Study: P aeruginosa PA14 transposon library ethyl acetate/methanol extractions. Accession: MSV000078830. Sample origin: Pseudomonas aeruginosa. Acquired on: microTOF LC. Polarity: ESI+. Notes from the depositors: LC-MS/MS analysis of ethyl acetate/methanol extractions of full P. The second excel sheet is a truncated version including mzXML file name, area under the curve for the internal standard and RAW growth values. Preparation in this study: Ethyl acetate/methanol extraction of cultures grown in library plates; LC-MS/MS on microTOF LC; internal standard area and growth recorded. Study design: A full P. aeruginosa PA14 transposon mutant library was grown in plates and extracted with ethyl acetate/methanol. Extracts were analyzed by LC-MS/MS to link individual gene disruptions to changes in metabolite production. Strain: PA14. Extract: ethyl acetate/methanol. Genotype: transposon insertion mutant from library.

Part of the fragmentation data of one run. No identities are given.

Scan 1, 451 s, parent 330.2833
91.0493:2 175.0228:1 175.1072:1 177.1628:1 183.1426:1 186.1306:1 188.1099:1 189.1166:2 190.1231:2 224.0255:1 231.1628:3 232.1790:2 233.1707:1 240.2733:2 245.1765:3 246.1800:1 247.0862:1 259.1837:1 271.1818:1 273.2114:1 274.2132:2 282.3150:1 289.1458:1 299.2363:1 300.1080:1 300.2377:4 301.2536:1 305.1977:1 312.1969:1 314.2476:24 315.2538:9 316.2591:3 328.6642:1 330.2796:100

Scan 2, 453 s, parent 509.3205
105.0320:6 172.1170:8 183.0215:7 227.1641:7 240.2405:5 262.2501:7 286.0214:6 286.1831:6 395.1847:7 432.2413:6 467.3963:5 484.4995:6 505.3431:5 507.3297:16 509.3149:100

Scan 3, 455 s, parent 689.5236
158.1142:6 161.0936:5 163.1469:6 175.0642:3 177.1111:5 209.1493:7 214.1473:4 250.1705:4 254.1483:5 256.2356:3 260.1634:10 269.2632:4 270.1783:7 271.1806:4 272.1997:4 274.1909:3 326.3053:4 363.3024:3 460.2023:4 467.8087:5 517.2756:4 526.3173:3 543.4314:4 672.6150:4 686.4389:4 687.4771:2 689.5157:100

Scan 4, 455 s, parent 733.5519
83.0873:28 99.1207:36 116.0523:32 121.1049:28 175.1401:31 227.2127:38 229.1287:29 232.1391:35 244.1681:42 246.1441:45 260.1583:31 269.2109:32 272.2102:28 273.1048:31 274.2014:27 275.1099:37 276.1575:42 286.1716:36 288.1807:32 315.2176:46 316.2517:44 326.2132:29 333.1222:33 355.2802:27 385.2373:100 386.2637:29 387.2500:28 394.2847:27 396.2616:26 424.2996:24 439.3323:44 504.3394:35 575.3884:28 620.2803:24 685.4874:28 730.5277:91

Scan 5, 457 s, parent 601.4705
102.1258:43 185.1139:66 233.1664:73 253.1739:52 261.1670:100 286.1718:45 301.2342:48 315.1969:43 319.9922:77 328.1735:61 329.2019:55 337.2301:55 346.3150:68 370.2607:61 421.2593:48 429.2773:50 440.4155:48 455.1709:50 470.3885:43 473.3120:43 491.3272:48 503.4098:55 536.4410:43 545.5289:45 559.4017:45 575.5265:66 596.3703:57 598.3748:32 598.4861:43 599.0108:41 599.3271:66 599.4740:55

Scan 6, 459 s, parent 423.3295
170.9317:11 190.1696:14 286.2372:8 293.2081:7 322.1516:11 338.2382:8 351.2370:25 357.4109:21 391.2575:7 392.1064:7 393.2737:45 394.2836:10 401.0734:13 407.2926:100 408.2979:15 418.5044:8 420.3259:11 421.1931:13 421.3348:13

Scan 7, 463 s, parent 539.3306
235.0433:3 441.2159:25 442.2182:5 443.2057:2 484.5849:2 497.2775:100 498.2818:33 499.2877:5 515.2811:2 537.3956:5 539.3226:17

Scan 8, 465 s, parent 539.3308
86.1008:3 90.9763:3 102.1262:3 123.1057:3 131.1611:4 162.0828:3 172.1006:4 235.0530:3 247.1964:2 256.2368:2 286.1799:4 287.1809:3 288.2186:3 292.2321:2 308.0997:2 309.1187:3 359.2092:3 420.3326:4 427.2200:2 428.2231:3 438.4129:3 439.4278:2 441.2169:23 442.2198:5 475.4240:3 496.3728:3 497.2783:100 498.2841:21 499.2816:11 506.4223:3 509.9829:3 515.2757:3 520.3849:3 523.3845:2 536.4283:3 537.4058:5

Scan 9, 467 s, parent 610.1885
132.1044:10 149.0492:20 150.0453:11 151.0463:10 167.0571:32 201.0716:11 221.0901:25 224.0635:11 239.0963:54 282.0755:9 283.0542:12 285.0117:42 286.0092:20 293.2024:11 298.0684:10 299.0617:37 301.0656:11 302.2869:11 303.0142:10 326.9635:10 341.0106:9 350.4323:11 355.0676:100 356.0801:28 357.0646:11 401.9751:14 402.9651:11 418.0397:12 418.9929:13 419.9899:24 463.4640:9 489.0659:12 513.8762:11 606.4052:11 607.4159:13 608.4714:9

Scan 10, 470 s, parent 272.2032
159.0712:16 160.0726:9 172.0701:15 173.0792:11 175.0618:37 177.0357:11 184.0739:45 185.0847:22 186.0874:10 188.0736:11 196.1138:15 198.0963:11 211.2111:8 256.1248:8 270.1865:34 272.2005:100

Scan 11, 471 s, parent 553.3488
132.0971:3 169.0951:3 235.0430:4 253.0631:3 263.2009:4 284.2458:4 286.1834:6 287.1655:4 288.1926:5 289.1998:2 296.3340:3 298.3439:7 309.1408:3 369.2077:3 370.2127:3 383.2769:3 441.2123:20 442.2914:3 443.2169:3 443.3242:3 452.0228:3 455.4306:4 459.3566:3 495.4798:4 497.2788:100 498.2774:18 499.2875:3 508.4147:3 513.3996:3 515.3031:4 542.3195:3 550.0955:3 550.6225:54 551.3322:5 551.4572:5 551.6277:20

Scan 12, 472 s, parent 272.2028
158.0587:8 159.0674:23 160.1168:7 168.0732:6 172.0776:16 173.0845:4 175.0625:23 176.0817:8 184.0756:75 185.0829:15 186.0692:5 186.1005:5 198.1090:6 262.7461:8 270.1897:38 272.2010:100

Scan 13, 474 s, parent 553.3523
161.1264:6 175.0815:6 203.1102:9 244.1289:8 270.1851:13 286.1616:6 288.1900:15 298.3417:30 299.3663:6 300.3504:7 309.1293:9 313.2220:5 327.2164:6 420.3394:6 441.2139:6 442.2106:5 451.3586:4 497.2733:17 498.3055:4 509.3675:7 510.3929:5 514.2805:6 550.3641:6 550.6241:100 551.1205:3 551.2729:5 551.4401:6 551.6283:77

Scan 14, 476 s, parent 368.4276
91.0494:11 158.8213:7 224.1117:9 231.1607:6 324.3413:5 331.1842:6 366.3970:6 368.4221:100

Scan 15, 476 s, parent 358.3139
133.1029:5 175.0568:3 178.1230:4 187.0626:4 230.1491:4 245.1766:4 246.1856:5 260.1531:3 273.2434:3 301.2247:3 328.2626:2 342.2800:15 343.2897:3 355.2583:4 356.0637:4 356.3028:4 358.3098:100

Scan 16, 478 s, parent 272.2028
130.0687:26 144.0481:17 158.1873:20 159.0651:100 168.0858:57 171.0739:24 172.0829:45 173.0806:22 175.0628:16 183.0653:17 184.0765:73 185.0880:30 186.0614:53 188.0882:18 190.0735:21 198.0826:28 214.1206:29 225.1148:20 270.1827:87

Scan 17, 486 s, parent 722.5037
159.0941:9 327.0669:7 383.1555:10 439.1966:91 440.2174:15 495.2602:100 496.2755:28 497.2521:8 537.3583:8 551.3274:77 551.4868:8 552.3281:54 553.3406:7 600.4417:9 607.3890:78 608.3912:39 609.4028:8 611.4718:12 625.4047:7 663.4463:34 664.4631:13 665.4449:6 685.2333:5 685.4342:70 686.4350:23 719.4225:7

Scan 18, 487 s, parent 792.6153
130.1578:100 131.1564:15 132.0998:8 275.1532:8 405.3614:10 439.2061:11 495.2795:22 496.2798:6 538.4523:6 551.3192:14 552.3305:5 554.3194:6 579.3113:8 607.3964:16 608.3884:5 679.2460:7 709.5448:10

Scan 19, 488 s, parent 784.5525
122.0963:100 123.0944:12 124.0871:13 125.0936:3 254.1590:5 268.0310:5 316.9329:6 439.2216:3 495.2572:7 496.2562:5 497.2798:3 551.3295:8 552.3488:3 607.3891:6 663.4521:4

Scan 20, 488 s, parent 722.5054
252.0498:8 363.1817:11 372.7306:7 383.1286:30 439.1971:86 440.2155:15 495.2652:80 496.2649:23 497.2798:12 551.3241:68 552.3315:21 553.3865:8 607.3863:94 608.3937:23 609.3856:5 627.9089:15 648.0812:7 663.4537:14 664.4451:30 665.4612:15 685.4312:100 686.4376:35 720.4688:9 720.9479:13

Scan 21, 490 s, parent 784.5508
122.0957:100 123.0952:18 124.0850:13 495.2554:13 551.3147:10 552.3235:5 607.3985:6 664.4574:5 713.3848:4

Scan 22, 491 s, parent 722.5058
327.0888:11 363.2296:6 383.1329:5 384.1423:14 439.0472:4 439.2021:40 440.2034:14 449.2205:12 495.2589:73 496.2632:34 551.3226:42 552.3315:21 553.3299:6 607.3821:70 608.3864:11 609.3829:9 663.4530:26 663.6525:7 664.4567:16 685.4335:100 686.4374:25

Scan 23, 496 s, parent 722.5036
251.0494:4 307.1047:5 363.1581:10 383.1424:11 385.1447:5 439.2006:41 440.2022:10 495.2620:55 496.2602:21 496.3642:7 497.2757:8 498.2762:4 551.3254:59 551.8314:4 552.3353:15 553.3784:5 607.3915:40 608.3854:16 609.4265:5 635.4233:4 642.3187:6 663.4479:26 664.4379:10 685.4341:100 685.9158:3 686.4424:22

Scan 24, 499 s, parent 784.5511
83.0585:3 122.0967:100 123.0969:24 124.0898:14 327.0780:2 370.0774:3 383.1267:3 439.2036:3 440.2043:3 495.2576:5 496.2712:3 497.2799:2 525.2662:3 551.3205:5 552.3396:2 553.3137:2 607.3868:6 608.3938:3 663.4510:7 665.4449:3 685.4390:3 700.4895:5 709.4760:2 782.5385:2

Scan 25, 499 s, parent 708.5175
109.0412:9 175.1321:13 197.2037:11 219.0916:10 263.1696:13 333.0183:9 363.1818:10 376.8274:14 397.2655:9 415.1030:9 417.1275:8 419.2608:9 433.1297:10 435.1218:8 439.1935:59 441.1905:7 480.3556:13 495.2592:100 495.6514:8 496.2554:41 497.2617:16 551.3262:89 552.3298:28 553.3287:11 589.4183:8 607.3810:66 608.3862:34 611.3765:10 653.1940:9 663.4559:33 664.4437:25 667.2405:16 670.2677:11 685.2554:20 687.5432:9 706.9486:9

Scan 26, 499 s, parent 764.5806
85.0981:9 100.1070:17 102.1263:100 104.1065:6 120.0414:6 261.1571:9 272.2004:7 286.1831:6 495.2636:5 551.3241:11 552.3327:3 570.3554:9 591.2612:5 663.4314:6 678.6805:7 719.5624:6 726.3581:7

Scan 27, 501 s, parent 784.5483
122.0968:100 123.0997:22 124.0865:27 258.1479:6 261.1779:7 314.2270:6 315.2108:6 339.1884:5 339.2824:8 414.2255:5 439.2088:18 467.3140:9 495.2577:20 551.3171:15 552.3171:6 553.3291:5 607.3698:11 610.3872:5 617.4822:8 641.9627:5 661.7674:7 663.4432:7 664.4370:6 713.1144:6
